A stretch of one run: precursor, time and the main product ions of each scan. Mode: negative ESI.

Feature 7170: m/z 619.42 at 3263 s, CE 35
{207.08 : 9.8, 251.15 : 10.4, 297.38 : 12.9, 463.21 : 17.2, 483.40 : 49.4, 550.23 : 21.8, 551.75 : 51.1, 572.18 : 25.4, 573.20 : 10.6, 573.81 : 100.0, 576.53 : 23.4, 579.29 : 11.4, 584.34 : 12.4, 599.07 : 13.9}

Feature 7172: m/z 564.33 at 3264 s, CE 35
{504.22 : 100.0, 505.27 : 24.8}

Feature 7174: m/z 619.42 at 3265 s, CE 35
{283.95 : 8.7, 298.40 : 9.0, 348.13 : 9.4, 352.94 : 10.6, 360.88 : 12.6, 483.80 : 31.2, 549.43 : 13.3, 550.82 : 42.2, 552.93 : 13.2, 559.95 : 9.3, 561.76 : 10.4, 572.77 : 41.1, 573.79 : 100.0, 599.10 : 8.9}

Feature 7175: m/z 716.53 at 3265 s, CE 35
{255.27 : 20.0, 256.34 : 5.1, 281.14 : 100.0, 282.27 : 7.7, 452.18 : 12.8, 648.07 : 5.2, 648.93 : 6.3, 649.53 : 6.2, 658.78 : 4.0, 668.83 : 3.9, 670.27 : 7.2, 670.99 : 35.2, 671.88 : 16.1, 673.31 : 3.5}

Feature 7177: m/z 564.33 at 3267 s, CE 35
{504.20 : 100.0, 505.18 : 22.2}

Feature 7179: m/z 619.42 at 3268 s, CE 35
{279.12 : 8.5, 350.38 : 16.1, 355.04 : 9.8, 377.04 : 10.9, 454.94 : 10.1, 483.04 : 10.8, 534.44 : 10.9, 549.62 : 14.6, 551.89 : 14.6, 552.55 : 13.7, 559.93 : 15.5, 572.11 : 9.5, 573.73 : 100.0, 599.78 : 9.2}

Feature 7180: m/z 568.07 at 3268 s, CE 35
{207.09 : 26.9, 283.02 : 5.1, 304.03 : 23.7, 324.83 : 3.9, 347.88 : 100.0, 498.41 : 2.7, 500.68 : 6.9, 504.24 : 4.4, 505.19 : 3.9, 506.23 : 36.2, 507.26 : 11.6, 508.89 : 3.0, 510.80 : 4.6, 521.13 : 3.5}

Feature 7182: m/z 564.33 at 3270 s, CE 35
{504.19 : 100.0, 505.15 : 22.3}

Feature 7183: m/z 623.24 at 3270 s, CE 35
{282.10 : 1.4, 283.14 : 1.3, 297.04 : 19.5, 298.08 : 3.4, 323.03 : 1.6, 352.08 : 4.9, 446.04 : 2.3, 460.12 : 100.0, 461.18 : 31.6, 486.11 : 20.8, 487.20 : 4.8, 575.90 : 1.2, 577.10 : 1.3, 578.04 : 2.3}

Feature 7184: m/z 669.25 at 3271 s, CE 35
{201.89 : 12.4, 262.16 : 64.3, 338.78 : 14.8, 405.31 : 19.2, 446.96 : 100.0, 448.14 : 11.9, 465.01 : 12.5, 584.43 : 14.6, 590.19 : 11.3, 600.81 : 15.9, 621.93 : 16.1, 623.10 : 89.6, 626.10 : 32.9, 650.88 : 24.7}

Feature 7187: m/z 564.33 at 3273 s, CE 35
{504.14 : 100.0, 505.18 : 23.2}

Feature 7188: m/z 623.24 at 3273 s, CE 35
{283.11 : 1.7, 297.02 : 21.1, 298.04 : 2.7, 352.23 : 3.6, 401.72 : 1.3, 446.13 : 1.6, 460.07 : 100.0, 461.19 : 21.2, 486.10 : 22.6, 487.16 : 5.4, 554.79 : 1.1}

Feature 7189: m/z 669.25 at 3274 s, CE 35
{262.05 : 34.4, 304.06 : 9.5, 404.99 : 18.4, 446.97 : 43.0, 447.98 : 9.3, 465.21 : 19.2, 532.88 : 13.1, 567.19 : 12.5, 599.55 : 11.0, 600.49 : 10.8, 608.30 : 8.2, 621.05 : 12.2, 623.05 : 100.0, 625.99 : 8.7}

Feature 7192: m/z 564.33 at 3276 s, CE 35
{504.21 : 100.0, 505.14 : 23.4}

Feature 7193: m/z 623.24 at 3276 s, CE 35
{282.18 : 1.5, 283.10 : 1.2, 297.16 : 23.4, 298.16 : 3.9, 323.18 : 1.4, 352.19 : 4.6, 446.08 : 2.8, 460.04 : 100.0, 461.12 : 29.9, 486.08 : 18.6, 487.09 : 4.9, 554.74 : 1.1}

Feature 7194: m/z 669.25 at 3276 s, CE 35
{201.97 : 16.5, 261.97 : 89.2, 304.07 : 14.4, 391.13 : 20.4, 406.08 : 15.0, 447.04 : 87.5, 465.08 : 34.7, 466.15 : 12.7, 599.49 : 13.1, 600.35 : 28.5, 623.11 : 100.0, 624.36 : 16.9, 626.14 : 14.2, 650.30 : 22.8}

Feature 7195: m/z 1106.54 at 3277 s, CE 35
{1060.33 : 100.0}

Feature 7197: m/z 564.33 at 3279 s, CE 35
{504.20 : 100.0, 505.22 : 23.4}

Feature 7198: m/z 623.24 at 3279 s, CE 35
{282.15 : 1.7, 283.10 : 2.3, 297.11 : 18.8, 298.05 : 4.0, 352.13 : 3.8, 353.16 : 1.0, 446.07 : 2.2, 460.07 : 100.0, 461.13 : 24.1, 486.07 : 15.7, 487.05 : 4.6}

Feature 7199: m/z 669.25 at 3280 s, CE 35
{202.13 : 17.8, 262.01 : 100.0, 303.75 : 20.3, 404.81 : 32.4, 447.02 : 98.9, 465.00 : 15.8, 532.56 : 13.0, 600.94 : 14.2, 621.77 : 17.9, 623.05 : 89.9, 623.89 : 17.0, 626.24 : 37.7, 650.27 : 28.0, 651.39 : 10.4}

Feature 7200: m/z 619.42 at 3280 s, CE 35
{350.36 : 11.5, 354.06 : 12.5, 355.13 : 9.0, 376.70 : 8.4, 478.15 : 8.3, 481.91 : 12.8, 483.89 : 20.4, 485.06 : 10.6, 492.45 : 8.7, 555.03 : 9.5, 572.74 : 29.5, 573.71 : 100.0, 601.02 : 17.6, 602.46 : 9.0}

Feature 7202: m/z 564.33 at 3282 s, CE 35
{504.16 : 100.0, 505.24 : 22.4}

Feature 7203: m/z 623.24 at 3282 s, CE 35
{282.12 : 3.0, 283.25 : 2.0, 297.03 : 19.3, 298.07 : 4.9, 323.06 : 2.1, 352.14 : 4.8, 401.92 : 1.8, 446.17 : 2.3, 447.07 : 1.0, 460.06 : 100.0, 461.19 : 29.7, 486.12 : 17.3, 487.21 : 6.9}

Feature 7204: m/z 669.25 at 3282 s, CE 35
{244.11 : 22.9, 262.04 : 100.0, 387.04 : 18.5, 391.12 : 27.1, 405.16 : 35.4, 447.11 : 93.2, 448.15 : 17.6, 465.01 : 41.0, 466.09 : 20.5, 600.68 : 29.6, 621.51 : 29.3, 622.98 : 88.1, 626.12 : 34.3, 651.15 : 25.9}

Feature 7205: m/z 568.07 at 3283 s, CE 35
{207.03 : 16.0, 219.05 : 4.5, 303.94 : 14.8, 322.89 : 4.2, 346.55 : 3.3, 347.85 : 100.0, 348.96 : 4.1, 432.30 : 5.0, 505.05 : 10.8, 506.21 : 36.7, 507.26 : 9.2, 508.49 : 5.8, 520.80 : 3.1, 521.69 : 11.7}

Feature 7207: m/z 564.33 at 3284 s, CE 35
{504.20 : 100.0, 505.19 : 23.2}

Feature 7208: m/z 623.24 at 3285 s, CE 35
{282.08 : 2.6, 297.04 : 17.5, 298.05 : 1.8, 352.20 : 2.1, 402.08 : 2.5, 446.07 : 2.4, 460.11 : 100.0, 461.17 : 27.4, 471.18 : 2.3, 486.18 : 21.0, 487.21 : 3.1, 551.21 : 1.7, 576.09 : 1.5, 591.18 : 3.7}

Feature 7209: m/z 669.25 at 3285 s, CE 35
{202.06 : 25.2, 262.02 : 100.0, 405.18 : 48.5, 447.09 : 75.0, 448.18 : 54.8, 465.01 : 30.6, 466.14 : 15.7, 524.89 : 17.8, 599.50 : 17.8, 623.18 : 52.6, 625.99 : 15.7, 627.30 : 17.2, 632.98 : 39.3, 650.37 : 17.0}

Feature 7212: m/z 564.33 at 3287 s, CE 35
{504.22 : 100.0, 505.16 : 23.0}

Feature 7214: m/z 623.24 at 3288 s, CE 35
{283.13 : 3.4, 297.15 : 18.6, 298.04 : 3.7, 352.12 : 2.5, 402.02 : 2.9, 433.34 : 2.1, 460.10 : 100.0, 461.03 : 30.6, 471.15 : 3.8, 486.12 : 19.1, 487.22 : 4.3, 551.26 : 6.1, 591.16 : 25.1, 592.33 : 10.6}

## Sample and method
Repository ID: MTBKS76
